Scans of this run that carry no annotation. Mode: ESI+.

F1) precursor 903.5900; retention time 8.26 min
562.2533 : 10000; 561.2485 : 7778; 564.2691 : 5186; 563.2612 : 5156; 624.2897 : 3352; 623.2854 : 2551; 574.2540 : 2321; 578.2851 : 1943; 560.2422 : 1898; 565.2722 : 1534; 517.2579 : 1412; 518.2649 : 1246; 625.2933 : 1153; 592.2645 : 1151; 573.2498 : 1105; 577.2822 : 1026; 579.2900 : 916; 492.2487 : 876; 532.2441 : 834; 487.2512 : 788; 575.2571 : 730; 520.2817 : 729; 491.2444 : 695; 516.2520 : 667; 519.2758 : 643; 622.2796 : 636; 533.2513 : 629; 591.2603 : 627

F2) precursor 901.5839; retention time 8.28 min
561.2491 : 10000; 563.2650 : 5039; 560.2417 : 3848; 623.2857 : 3296; 573.2495 : 2563; 562.2531 : 2332; 577.2807 : 1984; 622.2784 : 1637; 564.2684 : 1184; 591.2595 : 1142; 517.2603 : 1128; 491.2433 : 837; 624.2894 : 827; 578.2863 : 824; 516.2518 : 804; 486.2422 : 759; 519.2769 : 713; 531.2387 : 671; 574.2519 : 615; 533.2531 : 594; 487.2049 : 563; 546.2620 : 517; 605.2769 : 437; 505.2606 : 382; 489.2267 : 369; 506.2672 : 353; 559.2304 : 338; 545.2587 : 327

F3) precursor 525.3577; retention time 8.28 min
225.1271 : 10000; 226.1305 : 1055; 281.1531 : 1034; 279.1375 : 832; 282.1581 : 249

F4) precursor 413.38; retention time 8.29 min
159.1167 : 10000; 95.0859 : 7271; 81.0704 : 6411; 69.0704 : 5537; 301.1405 : 4912; 189.0158 : 4634; 133.1012 : 4429; 109.1013 : 4348; 71.0860 : 4028; 83.0860 : 3745; 395.3680 : 3730; 147.1166 : 3630; 173.1324 : 3596; 97.1015 : 3494; 213.1633 : 3457; 161.1322 : 3335; 145.1011 : 3308; 57.0706 : 3196; 123.1170 : 3103; 135.1170 : 3093; 107.0856 : 3079; 105.0700 : 3035; 121.1012 : 2969; 413.3772 : 2905; 85.1016 : 2852; 171.0051 : 2827; 187.1478 : 2458; 201.1636 : 2305

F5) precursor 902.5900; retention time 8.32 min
561.2490 : 10000; 562.2530 : 5552; 563.2645 : 5298; 623.2853 : 3245; 560.2419 : 3157; 564.2684 : 2952; 573.2496 : 2068; 624.2903 : 1997; 577.2812 : 1898; 574.2530 : 1505; 517.2590 : 1326; 578.2841 : 1296; 622.2782 : 1224; 591.2607 : 1033; 516.2515 : 886; 486.2425 : 777; 491.2436 : 777; 519.2767 : 712; 546.2625 : 690; 531.2397 : 655; 592.2637 : 643; 518.2653 : 599; 533.2532 : 590; 579.2908 : 548; 532.2438 : 491; 492.2483 : 486; 489.2253 : 465; 506.2660 : 437

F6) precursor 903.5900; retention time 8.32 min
562.2524 : 10000; 561.2478 : 8223; 563.2604 : 5654; 564.2682 : 5366; 624.2891 : 3315; 574.2527 : 2454; 623.2839 : 2429; 578.2844 : 2134; 560.2415 : 2087; 565.2719 : 1594; 517.2580 : 1454; 573.2493 : 1238; 518.2630 : 1235; 625.2917 : 1111; 592.2640 : 1105; 579.2889 : 970; 577.2810 : 906; 575.2563 : 859; 492.2471 : 845; 516.2513 : 792; 520.2803 : 783; 487.2525 : 782; 532.2433 : 776; 491.2432 : 773; 547.2653 : 754; 519.2740 : 686; 622.2777 : 659; 534.2585 : 657

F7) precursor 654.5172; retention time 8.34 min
311.2949 : 10000; 89.0603 : 1354; 312.2982 : 1120; 133.0862 : 406

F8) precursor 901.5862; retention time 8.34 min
561.2504 : 10000; 563.2664 : 4839; 560.2427 : 3552; 623.2873 : 3225; 573.2512 : 2300; 562.2545 : 2112; 577.2820 : 1693; 622.2800 : 1520; 564.2687 : 1179; 517.2618 : 1047; 591.2620 : 1022; 516.2533 : 901; 491.2455 : 860; 486.2433 : 740; 531.2410 : 719; 578.2872 : 711; 519.2763 : 676; 624.2917 : 675; 546.2634 : 592; 533.2504 : 528; 574.2521 : 502; 605.2779 : 477; 505.2618 : 414; 489.2286 : 408; 487.2159 : 402; 559.2345 : 344; 545.2577 : 323; 515.2466 : 299

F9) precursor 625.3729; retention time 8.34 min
369.1313 : 10000; 325.1420 : 1758; 351.1206 : 1307; 370.1339 : 1292; 319.1305 : 1268; 256.1075 : 1118; 337.1418 : 841; 307.1298 : 728; 379.1519 : 540; 95.0859 : 493; 81.0705 : 480; 109.1017 : 474; 107.0860 : 409; 125.0963 : 311; 69.0706 : 305; 71.0862 : 304; 57.0706 : 302; 97.1019 : 294; 83.0861 : 291; 297.1481 : 266; 326.1451 : 263; 351.1579 : 249

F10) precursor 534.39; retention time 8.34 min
177.0549 : 10000; 145.0286 : 3909; 178.0582 : 1772; 146.0319 : 583; 117.0337 : 287

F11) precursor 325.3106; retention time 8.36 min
57.0707 : 10000; 71.0862 : 8438; 69.0706 : 6372; 83.0862 : 5063; 85.1018 : 4336; 97.1018 : 4028; 81.0704 : 2751; 95.0861 : 2463; 135.1171 : 2429; 109.1015 : 2096; 97.0654 : 1841; 107.0861 : 1816; 149.1328 : 1747; 55.0551 : 1542; 139.1117 : 1487; 121.1016 : 1456; 111.1174 : 1394; 125.0967 : 1324; 67.0550 : 1255; 163.1486 : 1255; 93.0704 : 1114; 123.1175 : 1111; 111.0811 : 1103; 223.1451 : 1095; 153.1278 : 967; 177.1644 : 515; 191.1799 : 399; 115.0757 : 395

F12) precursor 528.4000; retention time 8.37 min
528.3968 : 10000; 243.1205 : 263; 125.0966 : 166; 97.1019 : 135; 89.0604 : 99; 83.0862 : 84

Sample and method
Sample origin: Euphorbiaceae
Mass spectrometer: Q-Exactive Plus
Preparation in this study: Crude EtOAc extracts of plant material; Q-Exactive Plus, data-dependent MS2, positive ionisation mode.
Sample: method: Q-Exactive Plus, ddMS2, positive mode; setting: New Caledonia; extract: ethyl acetate; material: plant crude extract
Project: New Caledonian Euphorbiaceae part1
Tags: euphorbiaceae, new-caledonia
